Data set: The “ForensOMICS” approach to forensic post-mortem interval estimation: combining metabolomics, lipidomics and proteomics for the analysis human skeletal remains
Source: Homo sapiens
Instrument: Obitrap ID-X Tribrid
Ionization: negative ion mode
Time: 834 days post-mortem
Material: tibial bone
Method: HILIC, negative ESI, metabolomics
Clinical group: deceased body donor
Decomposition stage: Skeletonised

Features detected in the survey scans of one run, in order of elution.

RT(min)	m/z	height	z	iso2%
8.44	809.614	4.7e4	1	-
8.44	441.279	4.6e4	-	-
8.44	775.552	4.3e4	1	-
8.44	599.327	3.6e4	-	-
8.45	598.539	1.3e5	1	-
8.45	733.609	7.9e4	1	37
8.45	588.510	6.6e4	1	38
8.45	811.623	4.7e4	1	-
8.47	644.379	5.4e4	-	-
8.47	857.612	3.9e4	-	-
8.48	789.622	1.7e5	1	-
8.48	757.617	1.1e5	1	-
8.49	519.388	6.2e4	-	-
8.49	708.824	4.7e4	-	-
8.50	1034.731	6.7e4	1	-
8.52	862.658	1.2e5	1	20
8.52	733.552	1.2e5	1	-
8.52	661.523	1.0e5	1	-
8.52	641.573	1.0e5	1	41
8.52	668.590	5.9e4	1	-
8.52	857.556	3.8e4	-	-
8.52	858.571	3.7e4	-	-
8.52	760.571	3.6e4	-	-
8.53	651.602	2.1e5	1	9
8.53	752.409	4.3e4	-	-
8.54	926.781	8.1e4	1	-
8.54	643.374	6.2e4	-	-
8.55	800.622	1.1e5	1	-
8.55	637.586	7.3e4	1	-
8.55	741.565	6.9e4	-	-
8.55	918.649	4.2e4	1	-
8.55	958.806	3.9e4	1	-
8.55	577.518	3.7e4	-	-
8.55	608.524	3.5e4	-	-
8.56	644.459	9.1e4	1	77
8.56	722.521	7.4e4	1	-
8.56	776.605	4.9e4	-	-
8.56	728.523	3.8e4	-	-
8.56	1166.051	1.1e5	1	56
8.56	676.516	6.1e4	1	-
